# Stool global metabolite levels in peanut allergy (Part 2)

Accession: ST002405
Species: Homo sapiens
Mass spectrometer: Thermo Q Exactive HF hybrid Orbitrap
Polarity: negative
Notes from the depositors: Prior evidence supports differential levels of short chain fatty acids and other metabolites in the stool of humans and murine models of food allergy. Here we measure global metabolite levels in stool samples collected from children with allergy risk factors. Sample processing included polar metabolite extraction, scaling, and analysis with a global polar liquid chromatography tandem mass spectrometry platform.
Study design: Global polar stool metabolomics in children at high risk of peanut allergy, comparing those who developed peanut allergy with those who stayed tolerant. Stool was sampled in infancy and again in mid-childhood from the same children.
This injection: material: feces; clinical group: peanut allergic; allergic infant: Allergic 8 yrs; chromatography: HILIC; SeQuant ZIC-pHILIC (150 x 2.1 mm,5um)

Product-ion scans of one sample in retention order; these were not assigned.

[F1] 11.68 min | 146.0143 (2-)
"m/e","relative abundance"
"85.029","1"
"102.055","100"
"128.035","67"

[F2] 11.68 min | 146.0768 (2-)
"m/e","relative abundance"
"102.055","100"
"128.035","61"

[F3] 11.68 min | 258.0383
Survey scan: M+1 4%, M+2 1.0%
"m/e","relative abundance"
"78.958","10"
"102.055","12"
"110.984","2"
"128.034","9"
"146.045","100"

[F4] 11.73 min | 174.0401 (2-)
"m/e","relative abundance"
"58.029","31"
"59.013","18"
"70.029","1"
"71.013","6"
"76.765","1"
"80.214","1"
"83.900","1"
"88.039","100"
"92.189","1"
"96.992","3"
"112.040","7"
"112.059","3"
"114.019","31"
"115.003","17"
"128.035","3"
"129.038","4"
"130.050","46"
"132.029","1"
"132.085","1"
"156.030","12"
"174.040","63"

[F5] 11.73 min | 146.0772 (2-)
"m/e","relative abundance"
"102.055","100"
"128.034","61"

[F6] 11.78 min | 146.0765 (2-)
"m/e","relative abundance"
"102.055","100"
"128.035","64"

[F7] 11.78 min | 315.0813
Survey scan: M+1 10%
"m/e","relative abundance"
"100.040","3"
"102.055","15"
"128.035","9"
"146.045","100"
"156.198","1"
"168.027","26"
"300.329","2"
"315.082","34"

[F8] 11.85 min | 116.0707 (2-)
"m/e","relative abundance"
"75.945","1"
"77.940","2"
"79.794","2"
"83.543","1"
"83.551","2"
"83.617","2"
"83.632","2"
"89.790","1"
"116.071","100"
"125.015","2"

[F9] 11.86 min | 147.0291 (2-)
"m/e","relative abundance"
"57.033","2"
"71.012","3"
"75.008","46"
"85.029","10"
"87.008","14"
"89.023","29"
"102.055","27"
"103.039","20"
"103.059","100"
"129.017","3"
"129.038","79"
"147.029","39"

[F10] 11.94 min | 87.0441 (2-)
"m/e","relative abundance"
"70.697","7"
"70.834","6"
"73.802","4"
"76.951","5"
"77.056","5"
"77.100","6"
"77.131","5"
"77.941","5"
"84.033","5"
"84.306","5"
"87.044","100"
"99.598","5"

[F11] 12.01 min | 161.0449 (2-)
"m/e","relative abundance"
"57.034","2"
"58.930","2"
"59.013","9"
"64.411","1"
"71.049","18"
"73.028","2"
"73.090","1"
"76.481","2"
"76.527","2"
"83.227","2"
"86.356","2"
"87.008","3"
"97.028","3"
"99.044","52"
"101.023","52"
"107.871","2"
"115.039","6"
"117.055","38"
"121.773","2"
"134.233","2"
"143.034","46"
"153.968","1"
"156.574","2"
"161.045","100"

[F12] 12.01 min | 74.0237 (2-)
"m/e","relative abundance"
"74.024","100"

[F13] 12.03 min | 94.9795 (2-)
"m/e","relative abundance"
"76.969","100"
"94.980","41"

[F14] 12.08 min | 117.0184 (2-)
"m/e","relative abundance"
"53.389","2"
"55.018","4"
"65.457","2"
"71.117","2"
"73.028","100"
"74.086","2"
"74.178","2"
"77.266","2"
"77.355","2"
"77.364","2"
"77.396","2"
"77.409","2"
"77.435","2"
"80.731","2"
"80.737","2"
"80.832","2"
"80.875","2"
"84.520","2"
"84.548","2"
"84.611","2"
"84.640","2"
"88.594","2"
"88.626","2"
"107.882","2"
"117.018","12"
"121.790","2"
"132.798","2"
"134.016","3"

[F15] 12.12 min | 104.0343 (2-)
"m/e","relative abundance"
"55.937","1"
"58.933","2"
"60.008","2"
"61.452","1"
"62.720","1"
"65.443","1"
"70.694","2"
"70.893","2"
"70.924","2"
"71.183","1"
"72.008","65"
"73.880","2"
"73.937","2"
"73.973","2"
"74.024","100"
"77.070","2"
"77.185","2"
"77.941","2"
"80.591","2"
"80.698","2"
"83.630","2"
"101.588","2"
"101.904","1"
"104.034","54"
"107.407","2"
"107.874","2"

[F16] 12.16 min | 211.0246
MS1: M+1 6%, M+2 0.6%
"m/e","relative abundance"
"58.936","1"
"65.039","14"
"69.034","1"
"73.915","1"
"73.931","1"
"93.034","33"
"96.983","1"
"121.028","1"
"123.044","49"
"133.955","1"
"137.024","4"
"159.016","1"
"167.035","100"
"211.026","18"

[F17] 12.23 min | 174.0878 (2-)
"m/e","relative abundance"
"128.034","3"
"130.050","2"
"131.082","100"
"156.029","1"
"174.088","3"

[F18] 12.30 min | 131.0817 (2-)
"m/e","relative abundance"
"62.765","1"
"69.033","1"
"76.340","1"
"76.509","1"
"76.544","1"
"79.947","1"
"79.986","2"
"83.463","1"
"83.624","1"
"83.636","1"
"85.065","1"
"87.044","7"
"96.232","2"
"96.239","1"
"111.531","1"
"131.082","100"

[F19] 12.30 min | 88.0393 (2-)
"m/e","relative abundance"
"58.940","1"
"64.418","1"
"69.995","1"
"70.176","2"
"71.161","1"
"71.210","1"
"76.302","2"
"76.388","2"
"79.918","2"
"83.431","2"
"88.039","100"

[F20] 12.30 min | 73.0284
"m/e","relative abundance"
"55.017","1"
"73.028","100"

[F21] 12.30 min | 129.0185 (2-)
"m/e","relative abundance"
"54.131","2"
"56.653","2"
"58.939","2"
"60.326","1"
"62.843","2"
"68.041","2"
"70.701","2"
"72.995","2"
"73.965","1"
"74.000","1"
"76.996","2"
"77.069","2"
"77.166","2"
"77.946","2"
"80.562","2"
"84.266","2"
"84.294","2"
"84.325","2"
"85.029","100"
"92.445","2"
"101.024","46"
"102.000","2"
"102.097","2"
"107.888","2"
"125.816","2"
"126.083","1"
"129.019","59"
"133.710","2"

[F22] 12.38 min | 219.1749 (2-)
"m/e","relative abundance"
"58.933","1"
"69.596","1"
"70.905","1"
"73.906","1"
"73.983","1"
"74.026","1"
"74.061","1"
"77.164","1"
"77.200","1"
"77.235","1"
"77.286","1"
"80.593","1"
"80.701","1"
"80.749","1"
"84.508","1"
"86.359","1"
"88.384","1"
"92.705","1"
"97.213","1"
"107.872","1"
"124.967","1"
"133.989","1"
"156.277","1"
"157.051","1"
"175.061","1"
"201.041","1"
"219.176","100"
"221.485","1"

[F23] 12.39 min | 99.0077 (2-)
"m/e","relative abundance"
"55.018","14"
"58.933","9"
"62.863","6"
"68.039","8"
"70.734","7"
"70.759","7"
"70.948","7"
"71.012","10"
"73.817","6"
"73.902","7"
"73.943","6"
"74.008","6"
"77.037","8"
"77.151","8"
"77.194","8"
"77.203","7"
"77.248","6"
"77.253","8"
"77.937","8"
"84.414","7"
"92.651","7"
"96.219","6"
"99.008","100"
"107.354","7"
"107.869","7"
"107.876","6"

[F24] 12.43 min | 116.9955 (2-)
"m/e","relative abundance"
"73.028","100"
"99.008","10"

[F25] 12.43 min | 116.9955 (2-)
"m/e","relative abundance"
"73.028","100"
"99.008","11"

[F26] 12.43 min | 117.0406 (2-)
"m/e","relative abundance"
"73.028","100"
"99.008","11"

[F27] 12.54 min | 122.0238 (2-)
"m/e","relative abundance"
"54.124","12"
"63.828","8"
"66.355","9"
"73.906","9"
"73.963","10"
"77.117","10"
"77.161","17"
"77.189","10"
"77.938","12"
"78.034","17"
"80.682","10"
"84.302","11"
"84.317","12"
"84.367","11"
"88.327","10"
"94.029","65"
"102.082","11"
"107.392","10"
"107.876","10"
"122.024","100"
"133.975","10"

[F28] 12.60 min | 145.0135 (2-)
"m/e","relative abundance"
"57.033","8"
"58.935","6"
"65.378","5"
"70.478","7"
"70.588","6"
"70.694","6"
"71.780","5"
"73.626","6"
"73.713","5"
"73.724","6"
"73.731","7"
"76.856","7"
"76.861","9"
"76.930","7"
"77.942","8"
"80.314","8"
"84.004","7"
"86.364","7"
"88.063","6"
"91.484","6"
"92.091","7"
"96.222","10"
"101.023","100"
"102.623","6"
"107.878","9"
"133.917","9"
"145.014","13"
"156.199","12"

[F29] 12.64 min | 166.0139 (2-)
"m/e","relative abundance"
"70.895","1"
"78.034","5"
"79.956","10"
"94.028","3"
"122.024","100"
"166.014","6"

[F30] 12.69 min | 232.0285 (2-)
"m/e","relative abundance"
"58.995","2"
"59.013","2"
"68.049","2"
"74.006","2"
"82.029","13"
"94.029","1"
"102.985","9"
"116.017","100"
"128.017","44"
"138.019","1"
"232.029","2"

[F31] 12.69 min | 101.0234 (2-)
"m/e","relative abundance"
"54.124","7"
"56.995","100"
"60.992","46"
"61.064","6"
"61.160","7"
"70.252","6"
"70.693","7"
"70.938","7"
"73.153","7"
"73.273","6"
"76.539","7"
"79.800","9"
"79.905","8"
"83.466","9"
"83.497","8"
"83.584","9"
"87.391","10"
"91.419","8"
"96.222","15"
"96.263","8"
"101.023","15"
"107.873","10"
"118.163","6"

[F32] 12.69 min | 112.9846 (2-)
"m/e","relative abundance"
"64.412","1"
"68.995","100"
"69.034","1"
"70.305","1"
"73.638","1"
"76.332","1"
"76.433","2"
"76.509","1"
"76.528","1"
"83.414","1"
"83.427","2"
"83.542","1"
"86.360","2"
"91.543","1"
"91.592","1"
"96.148","1"
"96.220","1"
"96.319","1"
"107.871","1"
"112.984","5"
"121.782","2"

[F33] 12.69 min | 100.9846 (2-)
"m/e","relative abundance"
"56.995","100"
"58.933","4"
"60.992","47"
"61.673","4"
"70.701","5"
"70.905","5"
"73.756","5"
"73.875","4"
"77.054","6"
"77.144","6"
"77.168","6"
"79.606","5"
"80.614","5"
"95.725","5"
"96.222","8"
"105.322","5"

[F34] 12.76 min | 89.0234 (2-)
"m/e","relative abundance"
"58.935","1"
"59.013","1"
"62.267","1"
"64.416","1"
"70.798","1"
"70.886","1"
"71.013","1"
"73.964","1"
"77.086","1"
"87.008","1"
"89.023","100"
"96.225","1"
"101.909","1"
"101.970","1"
"107.881","1"

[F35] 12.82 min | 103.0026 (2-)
"m/e","relative abundance"
"59.013","100"
"67.872","1"
"73.793","1"
"73.811","1"
"77.216","1"
"84.200","1"
"84.300","1"
"84.430","1"
"103.003","9"
"110.216","1"

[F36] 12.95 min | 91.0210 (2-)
"m/e","relative abundance"
"59.013","1"
"59.966","12"
"74.990","100"
"75.961","5"
"91.021","20"
"93.000","73"

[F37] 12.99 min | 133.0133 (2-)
"m/e","relative abundance"
"58.936","1"
"59.013","1"
"71.013","42"
"72.992","11"
"77.071","1"
"77.146","1"
"80.597","1"
"80.615","1"
"84.298","1"
"88.147","1"
"89.023","7"
"112.918","1"
"115.003","100"
"121.781","1"
"133.013","48"

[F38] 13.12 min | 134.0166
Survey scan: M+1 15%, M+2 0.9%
"m/e","relative abundance"
"71.013","12"
"71.016","2"
"72.016","29"
"72.992","4"
"73.995","3"
"77.936","2"
"90.026","3"
"92.089","2"
"116.006","100"
"134.017","46"

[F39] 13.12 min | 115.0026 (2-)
"m/e","relative abundance"
"51.454","4"
"54.123","5"
"58.932","5"
"70.692","5"
"70.875","4"
"70.891","6"
"71.013","100"
"71.036","6"
"73.834","5"
"73.887","4"
"73.943","6"
"77.076","6"
"96.221","5"
"107.874","6"
"115.002","11"
"121.780","5"
"133.904","8"

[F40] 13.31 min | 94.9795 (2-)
"m/e","relative abundance"
"76.969","100"
"94.980","43"

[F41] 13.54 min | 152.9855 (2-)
"m/e","relative abundance"
"71.013","10"
"79.956","3"
"80.964","100"
"134.975","3"
"152.986","80"

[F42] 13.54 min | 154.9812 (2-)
"m/e","relative abundance"
"71.013","13"
"74.053","1"
"74.093","1"
"77.292","1"
"77.313","1"
"80.765","1"
"80.788","1"
"80.964","10"
"81.952","3"
"82.960","100"
"82.968","15"
"84.545","1"
"133.988","1"
"136.970","3"
"154.980","79"

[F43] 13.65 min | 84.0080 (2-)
"m/e","relative abundance"
"52.425","60"
"60.012","67"
"64.411","85"
"67.961","70"
"73.674","77"
"76.929","99"
"77.011","100"
"86.358","99"
"88.006","69"
"92.343","79"

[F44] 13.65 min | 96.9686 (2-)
"m/e","relative abundance"
"76.969","3"
"78.958","100"
"96.968","16"

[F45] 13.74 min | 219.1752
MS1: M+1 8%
"m/e","relative abundance"
"68.022","1"
"70.878","1"
"70.882","1"
"70.887","1"
"70.995","1"
"73.938","1"
"73.952","1"
"101.988","1"
"107.883","1"
"133.995","1"
"159.066","1"
"203.143","1"
"219.175","100"

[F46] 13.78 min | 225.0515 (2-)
"m/e","relative abundance"
"66.034","31"
"71.013","1"
"109.040","100"
"115.003","9"
"121.028","1"
"137.060","5"
"181.062","27"

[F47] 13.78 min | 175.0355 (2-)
"m/e","relative abundance"
"71.013","3"
"79.956","1"
"88.039","21"
"102.946","4"
"112.984","1"
"114.019","2"
"115.003","6"
"132.029","100"
"175.036","4"

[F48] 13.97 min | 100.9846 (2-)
"m/e","relative abundance"
"54.012","4"
"56.913","4"
"56.995","100"
"60.992","65"
"67.851","6"
"70.628","6"
"70.633","6"
"70.707","6"
"70.728","5"
"73.721","4"
"73.748","5"
"76.906","5"
"76.995","5"
"77.946","5"
"84.077","4"
"86.368","4"
"88.104","5"
"96.231","5"
"107.887","5"

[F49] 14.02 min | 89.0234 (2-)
"m/e","relative abundance"
"59.012","1"
"64.900","1"
"70.378","1"
"70.418","1"
"70.422","1"
"70.427","1"
"70.432","1"
"70.440","1"
"70.478","1"
"70.703","1"
"71.013","2"
"73.419","1"
"73.455","1"
"73.460","1"
"76.675","1"
"76.681","1"
"76.718","1"
"83.812","1"
"87.007","1"
"89.023","100"
"91.979","1"
"96.559","1"
"106.004","1"
"107.888","1"

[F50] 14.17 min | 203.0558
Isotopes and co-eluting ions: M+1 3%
"m/e","relative abundance"
"59.013","2"
"69.033","1"
"71.013","5"
"76.995","1"
"77.072","1"
"95.049","6"
"97.065","8"
"113.023","14"
"115.075","8"
"119.033","1"
"125.024","10"
"133.932","2"
"141.055","54"
"159.066","5"
"159.114","2"
"185.045","100"
"193.901","1"
"203.056","58"

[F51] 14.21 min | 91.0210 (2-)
"m/e","relative abundance"
"59.012","3"
"59.966","11"
"74.990","100"
"75.961","5"
"77.024","1"
"91.021","16"
"93.000","67"
